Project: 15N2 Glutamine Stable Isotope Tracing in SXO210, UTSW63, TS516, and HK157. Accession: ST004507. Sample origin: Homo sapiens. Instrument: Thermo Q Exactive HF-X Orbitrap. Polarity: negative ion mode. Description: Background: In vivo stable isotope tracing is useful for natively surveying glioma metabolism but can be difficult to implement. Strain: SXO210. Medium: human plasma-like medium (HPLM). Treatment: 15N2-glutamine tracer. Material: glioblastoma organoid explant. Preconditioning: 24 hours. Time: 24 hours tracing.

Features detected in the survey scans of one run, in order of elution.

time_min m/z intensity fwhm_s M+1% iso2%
11.11 124.004 8.0e4 6 - -
11.11 139.004 4.6e4 23 - -
11.13 124.051 6.5e4 39 - -
11.13 166.027 4.3e4 9 - -
11.15 348.001 3.1e5 7 - -
11.15 292.891 2.7e5 5 - -
11.15 116.972 2.3e5 8 - -
11.15 165.031 1.6e5 13 - -
11.15 165.027 1.5e5 21 - -
11.15 146.046 1.3e5 6 - -
11.15 233.924 1.2e5 5 - -
11.15 286.912 1.2e5 46 - -
11.15 148.052 1.0e5 6 - -
11.15 134.894 9.7e4 6 - -
11.15 196.065 9.5e4 13 - -
11.15 118.969 8.0e4 9 - -
11.15 150.067 7.8e4 7 - -
11.15 234.921 7.4e4 9 - -
11.15 120.057 7.0e4 19 - -
11.15 108.021 6.9e4 6 - -
11.15 288.909 6.7e4 25 - -
11.15 132.946 6.0e4 12 - -
11.15 234.976 5.8e4 5 - -
11.15 127.897 5.6e4 37 - -
11.15 113.036 4.7e4 27 - -
11.15 135.031 4.7e4 25 - -
11.15 133.052 4.5e4 27 - -
11.15 151.040 4.4e4 15 - -
11.15 224.165 4.3e4 37 - -
11.15 282.207 4.0e4 11 - -
11.15 131.036 4.0e4 13 - -
11.15 87.010 3.8e4 27 - -
11.17 154.965 4.6e5 8 - -
11.17 165.036 1.5e5 43 - -
11.17 125.899 1.1e5 16 - -
11.17 166.018 4.6e4 13 - -
11.19 121.004 2.2e5 8 - -
11.19 88.040 2.1e5 34 - -
11.19 95.025 1.7e5 49 - -
11.19 121.039 1.1e5 13 - -
11.19 189.040 4.8e4 8 - -
11.21 220.944 9.1e4 28 - -
11.21 156.944 4.8e4 26 - -
11.21 312.172 3.9e4 15 - -
11.23 173.009 1.1e5 10 - -
11.23 329.924 3.9e4 34 - -
11.23 157.062 3.9e4 33 - -
11.23 164.994 3.8e4 15 - -
11.27 119.060 9.7e4 27 - -
11.27 180.088 4.3e4 33 - -
11.29 99.009 1.4e5 23 - -
11.29 262.955 1.4e5 48 - -
11.29 440.883 5.1e4 18 - -
11.29 139.975 3.9e4 8 - -
11.31 153.030 9.4e4 6 - -
11.31 124.004 6.0e4 27 - -
11.33 165.007 1.4e5 20 - -
11.33 165.032 1.3e5 23 - -
11.33 89.026 6.3e4 14 - -
11.33 155.038 5.2e4 22 - -
11.33 298.931 5.0e4 42 - -
11.35 242.872 2.9e5 13 - -
11.35 121.054 2.2e5 18 - -
11.35 175.024 1.3e5 7 - -
11.35 165.003 1.2e5 34 - -
11.35 204.904 5.2e4 8 - -
11.37 238.870 6.1e5 12 - -
11.37 237.871 5.9e5 11 - -
11.37 162.893 5.7e5 9 - -
11.37 160.893 3.4e5 12 - -
11.37 159.894 3.4e5 12 - -
11.37 121.004 2.1e5 7 - -
11.37 318.848 1.7e5 12 - -
11.37 315.848 1.5e5 8 - -
11.37 320.850 8.7e4 9 - -
11.37 317.848 7.8e4 11 - -
11.37 314.848 6.8e4 11 - -
11.39 234.872 5.2e5 12 - -
11.39 236.870 3.3e5 12 - -
11.39 239.871 3.1e5 12 - -
11.39 156.895 2.9e5 11 - -
11.39 161.894 1.9e5 12 - -
11.39 164.895 1.9e5 11 - -
11.39 165.008 1.8e5 8 - -
11.39 158.893 1.8e5 13 - -
11.39 316.847 1.5e5 11 - -
11.39 312.849 1.2e5 11 - -
11.39 121.022 4.7e4 18 - -
11.39 156.030 4.5e4 33 - -
11.39 80.012 4.0e4 14 - -
11.41 165.040 7.5e4 6 - -
11.43 155.037 4.1e4 12 - -
11.44 119.037 9.6e4 22 - -
11.44 147.030 4.6e4 18 - -
11.46 232.924 5.9e5 11 - -
11.46 77.040 1.4e5 26 - -
11.46 292.891 1.4e5 6 - -
11.46 326.188 4.1e4 18 - -
11.48 102.020 2.1e5 27 - -
11.48 105.046 5.6e4 14 - -
11.48 282.958 4.7e4 12 - -
11.48 141.030 4.6e4 12 - -
11.48 129.030 4.4e4 46 - -
11.48 150.067 4.3e4 7 - -
11.48 408.899 4.0e4 20 - -
11.48 166.994 3.8e4 8 - -
11.50 164.981 5.5e5 11 9 -
11.50 99.009 1.0e5 8 - -
11.50 136.040 4.8e4 6 - -
11.50 155.037 4.4e4 21 - -
11.52 92.011 1.2e5 6 - -
11.52 107.036 9.5e4 6 - -
11.52 97.041 8.3e4 8 - -
11.52 118.041 6.9e4 9 - -
11.52 106.043 6.3e4 11 - -
11.52 136.051 6.1e4 11 - -
11.52 222.028 4.4e4 34 - -
11.52 360.990 3.8e4 49 - -
11.54 121.039 6.9e4 25 - -
11.54 207.051 4.7e4 27 - -
11.54 156.994 4.5e4 25 - -
11.54 121.040 4.1e4 6 - -
11.58 165.037 9.1e4 11 - -
11.60 119.037 1.3e5 8 - -
11.62 166.018 4.8e4 8 - -
11.66 194.854 5.0e4 9 - -
11.70 121.031 5.5e5 5 - -
11.72 106.041 6.6e5 8 - -
11.74 165.059 6.1e5 12 - -
11.74 155.004 1.2e5 13 - -
11.74 99.009 7.2e4 7 - -
11.76 164.981 4.2e5 7 - -
11.78 194.910 9.2e4 13 - -
11.80 136.891 5.4e5 5 - -
11.80 292.891 1.9e5 5 - -
11.80 77.040 1.9e5 11 - -
11.80 370.869 1.7e5 5 - -
11.80 116.972 1.7e5 7 - -
11.80 310.902 1.6e5 5 - -
11.80 233.924 1.2e5 7 - -
11.80 265.948 1.2e5 6 - -
11.80 119.011 1.1e5 15 - -
11.80 286.912 9.7e4 7 - -
11.80 353.028 9.5e4 5 - -
11.80 234.921 9.2e4 6 - -
11.80 132.900 8.8e4 8 - -
11.80 181.014 8.7e4 5 - -
11.80 143.108 8.7e4 27 - -
11.80 159.066 8.6e4 7 - -
11.80 195.910 7.9e4 6 - -
11.80 137.892 7.7e4 9 - -
11.80 146.046 5.8e4 8 - -
11.80 233.978 5.3e4 7 - -
11.80 164.462 5.3e4 22 - -
11.80 238.108 5.2e4 16 - -
11.80 119.031 5.1e4 15 - -
11.80 139.007 4.7e4 7 - -
11.80 125.024 4.2e4 8 - -
11.82 107.025 4.7e4 14 - -
11.82 154.966 3.9e4 7 - -
11.84 83.025 3.7e5 5 - -
11.84 109.041 2.5e5 5 - -
11.84 134.036 8.0e4 5 - -
11.84 124.051 7.2e4 5 - -
11.84 132.057 7.1e4 4 - -
11.84 97.040 4.6e4 15 - -
11.91 165.058 6.6e5 7 - -
11.91 274.880 3.0e5 5 - -
11.91 94.993 1.2e5 11 - -
11.91 353.028 7.9e4 11 - -
11.91 76.970 6.3e4 9 - -
11.91 166.026 4.9e4 12 - -
11.91 220.887 4.4e4 12 - -
11.91 186.113 3.9e4 12 - -
11.91 316.890 3.9e4 24 - -
11.93 165.015 6.0e5 27 11 -
11.93 155.004 1.4e5 7 - -
11.93 282.958 4.2e4 19 - -
11.97 165.059 7.1e5 8 - -
11.97 165.007 1.7e5 6 - -
12.01 194.912 1.2e5 7 - -
12.01 96.977 5.3e4 12 - -
12.01 196.970 4.2e4 19 - -
12.01 257.925 4.1e4 24 - -
12.01 147.030 3.9e4 13 - -
12.05 116.905 1.2e5 22 - -
12.07 101.024 4.7e5 15 - -
12.07 88.004 3.6e5 11 - -
12.07 129.056 3.0e5 9 - -
12.07 83.025 2.1e5 6 - -
12.07 111.020 2.0e5 18 - -
12.07 94.995 9.1e4 13 - -
12.07 123.020 7.5e4 5 - -
12.07 116.072 6.9e4 5 - -
12.07 114.056 6.1e4 5 - -
12.07 242.985 5.9e4 20 - -
12.07 247.022 5.7e4 8 - -
12.07 154.087 5.7e4 8 - -
12.07 141.019 5.4e4 8 - -
12.07 113.061 5.4e4 7 - -
12.07 222.028 4.7e4 16 - -
12.07 224.165 4.5e4 26 - -
12.07 179.035 4.4e4 13 - -
12.07 71.014 4.3e4 20 - -
12.07 221.066 4.3e4 12 - -
12.07 154.014 4.2e4 9 - -
12.07 313.053 4.2e4 8 - -
12.07 150.002 3.9e4 8 - -
12.07 125.024 3.9e4 13 - -
12.09 165.027 1.2e5 5 - -
12.09 99.009 8.1e4 32 - -
12.09 72.009 4.6e4 7 - -
12.09 168.989 3.8e4 20 - -
12.11 106.041 3.1e5 6 - -
12.11 292.891 1.5e5 5 - -
12.11 286.912 8.6e4 6 - -
12.11 156.912 5.5e4 11 - -
12.11 281.248 4.2e4 9 - -
12.11 87.020 3.8e4 19 - -
12.13 116.972 1.7e5 7 - -
12.13 116.952 8.7e4 15 - -
12.13 121.039 5.9e4 11 - -
12.15 147.946 6.6e4 9 - -
12.15 118.969 6.5e4 8 - -
12.15 160.949 5.7e4 9 - -
12.15 132.946 5.4e4 5 - -
12.15 157.994 4.8e4 20 - -
12.15 84.009 4.7e4 28 - -
12.15 155.038 4.5e4 15 - -
12.15 88.988 4.5e4 19 - -
12.15 225.062 4.2e4 11 - -
12.17 137.003 5.2e5 14 - -
12.17 193.911 4.0e4 11 - -
12.17 164.463 4.0e4 8 - -
12.19 194.900 9.0e4 14 - -
12.25 194.909 4.6e5 5 - -
12.25 225.241 2.4e5 28 - -
12.25 266.948 1.0e5 16 - -
12.25 77.817 4.8e4 12 - -
12.25 418.901 4.7e4 20 - -
12.25 297.243 4.3e4 23 - -
12.27 196.902 6.2e5 19 - -
12.27 121.054 3.9e5 6 - -
12.27 194.956 3.1e5 6 15 -
12.27 116.952 2.8e5 6 - -
12.27 101.024 2.7e5 3 - -
12.27 143.915 8.6e4 8 - -
12.27 159.893 7.7e4 15 - -
12.27 138.910 5.6e4 9 - -
12.27 117.931 5.5e4 16 - -
12.27 109.942 4.7e4 14 - -
12.27 299.002 4.1e4 10 - -
12.29 194.854 2.6e5 6 - -
12.29 94.993 2.5e5 9 - -
12.29 116.905 2.4e5 9 - -
12.29 176.895 1.8e5 19 - -
12.29 88.040 1.3e5 9 - -
12.29 116.932 1.1e5 22 - -
12.29 116.925 1.0e5 15 - -
12.29 316.890 1.0e5 6 - -
12.29 145.098 9.3e4 20 - -
12.29 116.934 7.6e4 19 - -
12.29 185.082 5.9e4 7 - -
12.29 71.014 4.9e4 12 - -
12.29 139.975 4.6e4 9 - -
12.29 302.928 4.5e4 6 - -
12.30 294.831 6.6e5 9 33 -
12.30 265.944 3.9e5 7 - -
12.30 74.025 3.5e5 7 - -
12.30 135.895 3.3e5 9 - -
12.30 77.040 2.5e5 13 - -
12.30 174.992 2.5e5 7 - -
12.30 112.051 2.1e5 6 - -
12.30 120.035 2.1e5 5 - -
12.30 72.993 1.9e5 5 - -
12.30 262.950 1.9e5 10 - -
12.30 155.004 1.9e5 20 - -
12.30 116.035 1.7e5 57 - -
12.30 124.040 1.5e5 23 - -
12.30 163.004 1.2e5 5 - -
12.30 168.027 1.2e5 6 - -
12.30 92.975 9.6e4 14 - -
12.30 181.014 9.3e4 5 - -
12.30 428.838 8.5e4 24 - -
12.30 372.808 8.1e4 12 - -
12.30 135.971 7.4e4 23 - -
12.30 292.836 7.1e4 13 - -
12.30 177.903 6.8e4 8 - -
12.30 142.051 6.8e4 6 - -
12.30 183.989 5.0e4 9 - -
12.30 116.072 4.6e4 10 - -
12.30 291.083 4.5e4 40 - -
12.30 77.874 4.0e4 7 - -
12.32 274.880 5.1e5 16 - -
12.32 166.054 4.8e5 19 - -
12.32 93.034 4.6e5 9 - -
12.32 99.926 2.9e5 9 - -
12.32 217.003 2.5e5 23 - -
12.32 217.854 2.1e5 10 - -
12.32 225.243 2.1e5 40 - -
12.32 137.892 1.2e5 6 - -
12.32 193.911 1.1e5 7 - -
12.32 214.859 1.1e5 6 - -
12.32 348.866 1.0e5 5 - -
12.32 332.849 6.6e4 6 - -
12.32 255.237 5.5e4 13 - -
12.32 136.040 5.2e4 21 - -
12.32 328.984 4.8e4 12 - -
12.32 255.238 4.1e4 7 - -
12.34 370.935 3.8e4 14 - -
12.36 171.139 5.1e4 12 - -
12.36 84.009 4.3e4 19 - -
12.38 270.888 3.4e5 21 - -
12.38 165.002 1.9e5 8 - -
12.38 292.891 1.2e5 9 - -
12.38 164.462 7.1e4 36 - -
12.38 310.902 7.1e4 10 - -
12.38 165.578 6.5e4 10 - -
12.38 300.490 6.3e4 33 - -
12.38 129.038 4.6e4 17 - -
12.38 207.051 4.2e4 11 - -
12.38 128.037 4.1e4 8 - -
12.40 165.031 2.2e5 12 - -
12.40 165.025 1.9e5 4 - -
12.40 290.894 1.2e5 20 - -
12.40 99.009 7.4e4 15 - -
12.40 257.924 5.4e4 7 - -
12.40 235.953 5.1e4 7 - -
12.40 155.037 4.9e4 16 - -
12.40 159.102 4.5e4 11 - -
12.42 76.970 2.1e5 9 - -
12.42 87.020 3.8e4 14 - -
12.44 73.029 4.2e5 15 - -
12.44 209.009 3.1e5 9 - -
12.44 165.007 2.5e5 19 - -
12.44 165.002 1.7e5 12 - -
12.44 158.970 1.5e5 30 - -
12.44 194.911 1.4e5 14 - -
12.44 100.004 8.6e4 18 - -
12.44 96.977 6.5e4 13 - -
12.44 156.994 5.4e4 7 - -
12.44 197.910 4.4e4 18 - -
12.44 166.063 3.9e4 8 - -
12.46 119.036 2.9e5 6 - -
12.46 72.009 7.1e4 11 - -
12.46 135.045 6.8e4 35 - -
12.46 119.032 6.5e4 11 - -
12.48 194.908 5.4e5 14 - -
12.48 286.953 4.7e4 11 - -
12.48 440.883 4.5e4 21 - -
12.48 213.149 4.2e4 14 - -
12.48 456.858 4.0e4 9 - -
12.50 165.037 1.8e5 14 - -
12.50 259.920 6.7e4 17 - -
12.50 184.938 6.4e4 29 - -
12.50 173.082 5.0e4 22 - -
12.50 356.898 4.9e4 11 - -
12.50 154.966 4.2e4 15 - -
12.50 134.897 4.2e4 14 - -
12.54 164.463 4.0e4 12 - -
12.56 101.024 4.8e5 37 - -
12.56 165.031 1.8e5 5 - -
12.56 77.040 1.7e5 8 - -
12.56 105.019 1.3e5 45 - -
12.56 101.062 1.1e5 6 - -
12.56 278.929 6.6e4 9 - -
12.56 147.030 5.4e4 30 - -
12.56 112.040 5.3e4 50 - -
12.56 127.040 5.2e4 34 - -
12.56 139.938 4.4e4 20 - -
12.58 89.024 6.1e5 137 - -
12.58 185.082 7.4e4 6 - -
12.58 141.048 4.1e4 37 - -
12.62 83.025 1.3e5 7 - -
12.62 177.040 4.4e4 10 - -
12.64 99.009 7.9e4 7 - -
12.64 106.041 7.3e4 11 - -
12.65 138.987 4.7e4 31 - -
12.65 534.887 4.0e4 9 - -
12.65 281.248 3.9e4 30 - -
12.69 194.908 4.2e5 7 - -
12.69 166.062 1.1e5 24 - -
12.69 99.926 8.3e4 12 - -
12.69 119.031 8.3e4 15 - -
12.69 237.124 6.9e4 15 - -
12.69 124.004 6.8e4 14 - -
12.69 155.037 6.3e4 8 - -
12.69 90.010 6.3e4 15 - -
12.69 133.014 6.3e4 13 - -
12.69 299.002 5.8e4 21 - -
12.69 233.978 4.8e4 19 - -
12.69 237.871 4.5e4 9 - -
12.69 139.015 3.9e4 18 - -
12.69 255.107 3.8e4 17 - -
12.69 262.976 3.8e4 10 - -
12.71 121.054 4.0e5 7 - -
12.71 179.056 1.1e5 10 - -
12.71 123.009 7.4e4 8 - -
12.71 234.921 6.6e4 8 - -
12.71 130.087 6.0e4 16 - -
